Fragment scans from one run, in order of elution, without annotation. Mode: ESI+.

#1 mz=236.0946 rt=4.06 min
strong (>30%): 163.0750
medium (5-30%): 105.0331 117.0921 123.0476 145.0167 155.0725 157.0186 163.0285 214.0865 217.1086

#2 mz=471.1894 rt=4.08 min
strong (>30%): 143.0728 151.1185 235.0948 252.9813 261.1090 285.0510 354.1590 358.1888 403.1423 419.2731

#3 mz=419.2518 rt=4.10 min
strong (>30%): 213.1130 227.1284 245.1390 383.2043 401.2174 402.2221
medium (5-30%): 217.1439 228.1330 231.1219 387.2399

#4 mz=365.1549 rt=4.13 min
strong (>30%): 179.1081 182.1274 193.0842 201.1309 234.1234 243.0936 270.1102 309.2173 363.1787 363.2701

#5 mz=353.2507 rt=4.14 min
strong (>30%): 129.0674 149.0943 163.0775 197.0157 221.1334 231.1001 297.1602 335.2121 341.0304 351.2141

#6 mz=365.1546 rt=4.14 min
strong (>30%): 143.0965 155.0690 189.0908 205.0777 210.1221 228.0606 243.1040 266.0540 280.1646 345.2177

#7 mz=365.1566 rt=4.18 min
strong (>30%): 129.0539 135.1177 152.0437 190.1257 209.0917 249.0816 258.1907 267.1774 295.0699 363.2142

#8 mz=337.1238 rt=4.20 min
strong (>30%): 173.0119 201.9636 211.0801 231.1305 235.2533 277.1446 299.2924 301.1768 317.2326 335.2231

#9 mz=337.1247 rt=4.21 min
strong (>30%): 95.0856 204.1479 246.0473 267.0475 270.7183 281.1873 297.0593 311.1466 335.1872 335.2212

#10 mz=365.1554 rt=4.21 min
strong (>30%): 101.9478 121.0993 185.1611 199.0835 243.1034 277.2241 291.2133 318.1433 329.2278 363.1691

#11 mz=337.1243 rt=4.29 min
strong (>30%): 125.0649 195.1032 209.0629 211.0829 236.1536 255.9974 261.1380 268.0326 335.1799 335.2197

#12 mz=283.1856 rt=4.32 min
strong (>30%): 107.0480
medium (5-30%): 86.9913 119.0926 126.1076 133.0646 147.0800 167.1393 189.1250 229.2150 236.1689

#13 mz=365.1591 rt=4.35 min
strong (>30%): 177.1233 183.0756 203.1462 249.1098 299.1685 319.2114 327.2465 345.1899 347.2383 363.2161

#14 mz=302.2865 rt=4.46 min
strong (>30%): 266.2484
medium (5-30%): 107.0692 109.0989 150.0693 183.1760 236.2393 264.2273 267.2173 267.2522 284.2582

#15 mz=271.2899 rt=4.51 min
strong (>30%): 240.2322
medium (5-30%): 123.0762 136.0019 167.1110 203.9432 230.2244 241.2316 251.1945 254.1557 254.2476

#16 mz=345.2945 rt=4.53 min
strong (>30%): 163.0741 226.2166 227.2202
medium (5-30%): 95.0526 105.0328 151.0989 164.0765 228.2181 291.0706 307.2624

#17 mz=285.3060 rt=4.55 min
strong (>30%): 240.2325
medium (5-30%): 241.2352 242.2356
weak (<5%): 107.0836 121.0423 181.1614 182.9707 193.1531 229.2120 247.2275

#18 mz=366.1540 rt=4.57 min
strong (>30%): 105.0687 191.1852 215.1695 243.1103 262.2113 264.0634 275.2017 281.1171 328.1966 331.3340

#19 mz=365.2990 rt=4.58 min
strong (>30%): 126.0515 240.2322 262.2137 307.2702
medium (5-30%): 109.1010 241.2310 263.2154 280.2188 308.2733 357.1659

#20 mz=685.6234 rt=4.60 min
strong (>30%): 240.2318 343.2958
medium (5-30%): 241.2358 344.2994 365.2757
weak (<5%): 278.1450 345.3051 366.2847 401.2363 403.2180

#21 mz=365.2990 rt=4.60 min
strong (>30%): 240.2311 262.2135 307.2728
medium (5-30%): 126.0466 193.1615 233.0750 241.2374 296.1945 362.7674 363.2612

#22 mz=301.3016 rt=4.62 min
strong (>30%): 240.2329
medium (5-30%): 209.0629 219.0539 241.2354 284.2482 285.2556 289.1472
weak (<5%): 113.0612 242.2452 281.0871

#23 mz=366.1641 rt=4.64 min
strong (>30%): 160.0746 167.1058 203.1490 209.1146 239.1511 268.1335 313.1872 329.2023 347.1003 349.2035

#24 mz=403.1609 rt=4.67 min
strong (>30%): 177.0545 183.0271 184.0318 235.0641 244.0734 264.9590 301.0869 315.0536 329.0616 341.8606

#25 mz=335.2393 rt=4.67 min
strong (>30%): 105.0341 138.0943 154.1593 228.0996 229.0795 234.1202 267.0050 291.1317 316.2806 328.1642

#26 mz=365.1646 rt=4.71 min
strong (>30%): 123.0431 132.0774 146.1063 149.0893 165.1250 200.1196 205.1259 306.1722 323.2698 325.2029

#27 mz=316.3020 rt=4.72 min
strong (>30%): 149.0620 280.2639 281.2680
medium (5-30%): 105.0337 106.0668 150.0643 250.2536 251.2550 278.2527 298.2753

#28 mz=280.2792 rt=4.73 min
strong (>30%): 121.0926 132.0866 174.9943 180.0964 219.1421 237.1506 250.2578 250.2972 262.2653 263.2551

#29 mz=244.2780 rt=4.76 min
strong (>30%): 93.0033 95.0487 115.0528 146.0223 153.0922 174.0383 186.0873 187.1139 212.1500 227.2004

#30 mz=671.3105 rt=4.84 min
strong (>30%): 127.1142 192.1127 209.1174 213.1182 221.0859 481.1886 535.3000 575.8809 651.3145 669.2682

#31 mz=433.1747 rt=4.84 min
strong (>30%): 183.0338 205.1060 212.1268 213.0979 327.0526 344.0601 345.0567 347.1150 373.0540 418.1223

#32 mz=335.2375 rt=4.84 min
strong (>30%): 150.0619 254.0985 316.2774 333.2048

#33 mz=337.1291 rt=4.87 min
strong (>30%): 107.0857 113.0612 141.0231 153.0948 179.1745 223.1335 253.0666 334.2876 335.2161 335.2983

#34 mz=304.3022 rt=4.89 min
strong (>30%): 113.0802 129.0674 268.2596 286.2724 287.2777
medium (5-30%): 151.0745 187.1548 256.2610 273.0621 302.0952

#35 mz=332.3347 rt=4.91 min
strong (>30%): 105.0325 149.0605
medium (5-30%): 135.0760 147.0258 150.0613 173.1163 270.2725 280.2343 294.2815 330.2335

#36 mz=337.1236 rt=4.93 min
strong (>30%): 100.0496 141.0230 195.1781 215.0294 232.1015 261.2182 296.0575 296.1430 335.1724 335.2168

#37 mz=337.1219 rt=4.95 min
strong (>30%): 105.0341 169.1243 263.0790 279.0974 279.1639 285.1920 303.1812 321.2043 325.6768 335.2205

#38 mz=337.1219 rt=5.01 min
strong (>30%): 248.1160 258.0852 271.2221 273.1705 289.1269 319.8973 322.2664 335.2267

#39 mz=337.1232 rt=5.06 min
strong (>30%): 101.9518 105.0728 113.0527 123.0343 149.0942 175.1417 217.0429 257.2426 303.1569 335.1848

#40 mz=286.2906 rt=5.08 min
strong (>30%): 268.2629
medium (5-30%): 103.0746 113.0611 143.0703 179.0016 217.1911 221.0742 238.2527 250.2509 269.2657

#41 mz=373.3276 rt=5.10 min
strong (>30%): 254.2479
medium (5-30%): 113.0569 209.0916 224.1057 227.1149 255.2511 256.2498 295.1620 310.8869 371.2821

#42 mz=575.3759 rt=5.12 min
strong (>30%): 227.1260 245.1387 369.2274 387.2381 388.2387 415.2326 539.3232 557.3310 558.3328
medium (5-30%): 399.2330

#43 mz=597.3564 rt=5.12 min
strong (>30%): 147.1175 209.0504 285.0878 333.2113 337.1121 366.1377 383.2274 517.3801 545.2731 595.3472

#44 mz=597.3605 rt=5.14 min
strong (>30%): 97.1016 102.0703 105.0683 147.0790 219.1335 228.1346 523.3531 524.1539 545.3905 595.3430

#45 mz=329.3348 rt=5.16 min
strong (>30%): 268.2628
medium (5-30%): 149.0600 242.2139 259.0847 269.2679 277.2170 279.2357 311.1885
weak (<5%): 119.0839 305.1333

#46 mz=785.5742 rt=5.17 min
strong (>30%): 268.2637 371.3262
medium (5-30%): 269.2686 372.3295
weak (<5%): 270.2701 373.3368

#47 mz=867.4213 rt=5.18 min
strong (>30%): 453.1676 454.1716
medium (5-30%): 268.2664 437.1976 455.1687
weak (<5%): 269.2632 335.3018 371.3295 393.3110 643.6040

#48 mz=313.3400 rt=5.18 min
strong (>30%): 149.0595 268.2615
medium (5-30%): 115.0550 150.0670 182.0790 186.1389 205.0407 247.2088 269.2628 294.1690

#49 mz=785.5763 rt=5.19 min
strong (>30%): 268.2638 371.3273
medium (5-30%): 269.2669 372.3291
weak (<5%): 211.2048 373.3332

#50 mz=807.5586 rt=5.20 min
strong (>30%): 393.3096
medium (5-30%): 261.1348 268.2634 290.2428 394.3133 398.2867 415.2081 416.2160 437.1943 438.2054

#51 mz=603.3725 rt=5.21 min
strong (>30%): 227.1281 397.2209 415.2333 567.3160 585.3259
medium (5-30%): 228.1305 416.2357 549.3091 568.3192 586.3293

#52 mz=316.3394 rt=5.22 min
strong (>30%): 149.0601
medium (5-30%): 105.0323 106.0369 106.0871 121.0664 147.1151 235.0428 257.2522 269.2709 314.3236

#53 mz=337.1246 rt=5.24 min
strong (>30%): 259.1690 335.2191
medium (5-30%): 111.0785 128.9815 133.9830 183.1105 222.1248 274.1604 275.2590 294.3564

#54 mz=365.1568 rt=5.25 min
strong (>30%): 113.9613 136.1225 139.0773 195.1198 215.1811 236.2055 249.1492 251.9544 275.1950 345.3209

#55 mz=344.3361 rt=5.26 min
strong (>30%): 163.0748 308.2930 309.2960
medium (5-30%): 105.0335 225.2186 278.2818 279.2883 290.2838 291.2622 326.3043

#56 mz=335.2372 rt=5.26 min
strong (>30%): 141.0514 150.0589 203.1291 204.0709 252.0743 300.2732

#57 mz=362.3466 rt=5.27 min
strong (>30%): 105.0325 106.0369 163.0756 164.0807
medium (5-30%): 123.0806 135.0783 152.0583 168.9304 243.1057 360.3892

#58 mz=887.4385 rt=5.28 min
strong (>30%): 155.0690 271.0781 317.3245 447.9243 473.2383 561.9398 572.2848 672.2893 884.4155 884.4697

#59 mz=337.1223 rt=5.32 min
strong (>30%): 135.1200 335.2212
medium (5-30%): 95.0836 155.0864 223.0949 293.1843 314.0675 335.1104

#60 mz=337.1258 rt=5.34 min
strong (>30%): 209.0658 277.1742 335.2185
medium (5-30%): 123.0784 171.1366 193.1945 202.0708 241.1136 248.9466 301.0041

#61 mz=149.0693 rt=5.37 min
strong (>30%): 105.0338
medium (5-30%): 106.0368 136.9939

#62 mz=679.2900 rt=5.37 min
strong (>30%): 337.1026 365.1359 366.1382
medium (5-30%): 189.0935 207.0812 338.1047 362.3319 367.1480 452.1672 625.2856

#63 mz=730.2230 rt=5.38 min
strong (>30%): 149.0592 416.0675 417.0656 434.0774
medium (5-30%): 105.0335 150.0632 179.0013 197.0125 215.0194 435.0805

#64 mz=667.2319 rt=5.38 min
strong (>30%): 353.0785 354.0808
medium (5-30%): 231.1273 278.2311 355.0753 356.0820 508.7023 665.2946
weak (<5%): 288.1035 663.3633

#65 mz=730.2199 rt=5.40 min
strong (>30%): 416.0669 434.0768
medium (5-30%): 105.0354 149.0605 150.0644 160.9896 179.0004 215.0214 417.0668 435.0816

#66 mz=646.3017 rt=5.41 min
strong (>30%): 149.0594 337.1056
medium (5-30%): 105.0344 150.0627 315.1234
weak (<5%): 316.1242 317.1278 332.1499

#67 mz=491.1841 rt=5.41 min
strong (>30%): 334.0959
medium (5-30%): 105.0330 149.0623 215.0237 283.1809 285.0677 335.1001 371.0816 390.1000 475.1098

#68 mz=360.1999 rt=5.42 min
strong (>30%): 105.0340 149.0585 163.0756
medium (5-30%): 106.0372 150.0635 164.0798 165.0803 200.0383 201.1477 343.2435

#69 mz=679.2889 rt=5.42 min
strong (>30%): 337.1070 365.1365 366.1400
medium (5-30%): 180.1072 338.1104 343.1779 344.1620 369.1034 431.2019 523.2620

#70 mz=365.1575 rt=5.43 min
strong (>30%): 131.0831 178.9723 200.8743 201.0462 207.1470 235.0901 244.0926 248.1598 323.1703 342.1915

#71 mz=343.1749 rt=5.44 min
strong (>30%): 105.0314 163.0751
medium (5-30%): 107.0856 135.0852 142.9585 164.0813 230.0885 241.0640 242.0435 271.1204

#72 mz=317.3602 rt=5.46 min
strong (>30%): 149.0591
medium (5-30%): 105.0345 135.1167 147.1175 150.0623 155.1415 165.1263 175.1484 263.2382 281.2487

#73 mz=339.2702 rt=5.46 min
strong (>30%): 337.1040
medium (5-30%): 141.9586 337.2326
weak (<5%): 97.9664 133.0960 146.0053 159.9726 183.0808 188.0258 253.1116

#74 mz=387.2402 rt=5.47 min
strong (>30%): 191.1064 237.1492
medium (5-30%): 107.0474 117.0707 119.0864 135.0817 147.0849 173.0959 192.1100 238.1531

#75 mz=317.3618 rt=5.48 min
strong (>30%): 149.0602 150.0630
medium (5-30%): 105.0327 115.0740 119.0859 151.1525 161.1333 178.1433 235.2439 280.2290

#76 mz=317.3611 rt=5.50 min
strong (>30%): 105.0326 149.0605
medium (5-30%): 106.0328 150.0607 157.1033 173.1294 223.0673 225.0421 298.0895 299.0559

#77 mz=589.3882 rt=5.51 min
strong (>30%): 289.1459
medium (5-30%): 243.1696 258.2494 290.1490 291.1371 308.1655 311.1244 323.1234 413.2682 571.4193

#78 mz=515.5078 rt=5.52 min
strong (>30%): 258.2415
medium (5-30%): 123.0409 160.1229 240.2363 258.2779 259.2481 260.2457 335.2720 383.2348 499.3734

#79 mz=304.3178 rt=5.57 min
strong (>30%): 91.0522 92.0585 182.9519 184.9851 199.1619 212.2410 220.0496 241.2031 257.2203 265.1662

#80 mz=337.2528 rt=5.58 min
strong (>30%): 115.9523 150.0644 179.1452 208.9967 212.0923 225.9189 299.2578 303.2261 317.1650 335.2157

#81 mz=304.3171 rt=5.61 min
strong (>30%): 91.0532 113.0572 123.1159 163.1180 183.0836 212.2374 213.2374 243.0469 247.0711 251.1787

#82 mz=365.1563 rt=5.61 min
strong (>30%): 323.1237 363.1550
medium (5-30%): 172.9463 183.0352 191.1110 235.1342 327.2644 341.1294 357.1883 363.2080

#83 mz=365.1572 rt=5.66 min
strong (>30%): 93.0666 209.0457 225.1307 249.1475 321.0078 332.1090 363.1545 363.2600
medium (5-30%): 163.0750 179.1453

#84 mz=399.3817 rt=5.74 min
strong (>30%): 296.2943
medium (5-30%): 297.3011
weak (<5%): 173.1024 190.9845 191.1044 298.2982 313.1062 323.2341

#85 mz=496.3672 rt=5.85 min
strong (>30%): 184.0715
medium (5-30%): 104.1072 107.0856 124.9983 127.9877 133.1031 277.1378 352.2009 494.2830 494.7505

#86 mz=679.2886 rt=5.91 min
strong (>30%): 337.1032 365.1349
medium (5-30%): 211.1492 338.1080 339.1051 366.1387 367.1425 600.4133 677.2981
weak (<5%): 257.1054

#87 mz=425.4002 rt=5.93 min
strong (>30%): 322.3094 323.3139
medium (5-30%): 98.9825 111.1204 126.0919 131.0899 227.1576 338.1906 341.1733 423.3358

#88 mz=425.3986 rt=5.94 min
strong (>30%): 322.3091
medium (5-30%): 99.0545 323.3120
weak (<5%): 131.1026 160.1321 169.1035 197.0072 369.1796 386.1790 423.2177

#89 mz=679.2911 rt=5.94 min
strong (>30%): 337.1032 365.1365
medium (5-30%): 295.0594 338.1062 366.1417
weak (<5%): 133.0834 184.0803 230.8371 367.1526 660.3146

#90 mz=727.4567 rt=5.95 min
strong (>30%): 385.2658
medium (5-30%): 138.0857 158.1116 163.0692 184.0722 196.1000 381.1141 382.1139 386.2708 387.2581

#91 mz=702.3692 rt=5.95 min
strong (>30%): 163.0745 365.1366
medium (5-30%): 105.0313 106.0389 343.1536 344.1544 360.1854 364.7161 385.2656 681.4238

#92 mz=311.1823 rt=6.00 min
strong (>30%): 135.0443
medium (5-30%): 118.0777 127.1076 137.1358 143.1084 153.0579 161.0959 170.9104 226.9721 301.1767

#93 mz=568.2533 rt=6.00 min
strong (>30%): 149.0603 193.0853 341.1036
medium (5-30%): 105.0345 150.0599 155.0988 163.1105 194.0900 342.1048 385.1191

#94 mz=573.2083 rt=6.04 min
strong (>30%): 141.1104 225.1097 227.1357 228.1265 243.1584 247.9030 365.1344 484.7672 511.2748 571.4023

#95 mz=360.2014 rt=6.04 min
strong (>30%): 105.0339 163.0754
medium (5-30%): 164.0787
weak (<5%): 106.0352

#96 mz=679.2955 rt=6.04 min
strong (>30%): 337.1049 365.1352
medium (5-30%): 121.1057 184.0749 254.1588 287.0245 338.1107 366.1407 451.2122 522.2072

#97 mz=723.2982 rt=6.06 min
strong (>30%): 381.1101
medium (5-30%): 163.9748 382.1126 383.1055 384.1131
weak (<5%): 127.0739 193.0563 362.1313 365.1261 477.6800

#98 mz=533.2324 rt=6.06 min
strong (>30%): 362.1277
medium (5-30%): 105.0335 163.0746 363.1277 364.1331 381.1043 399.1106 503.1376 504.1421 521.1491

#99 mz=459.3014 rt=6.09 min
strong (>30%): 191.1071
medium (5-30%): 105.0317 107.0474 135.0811 192.1093 235.1338 253.1443 309.2050 338.0473 414.0723

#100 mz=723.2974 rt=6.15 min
strong (>30%): 381.1095
medium (5-30%): 365.1357 382.1135 383.1116 384.1102
weak (<5%): 91.0503 171.1131 199.0216 257.9861 657.4365

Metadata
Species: Homo sapiens
MS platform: maXis
This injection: material: skin swab
Dataset: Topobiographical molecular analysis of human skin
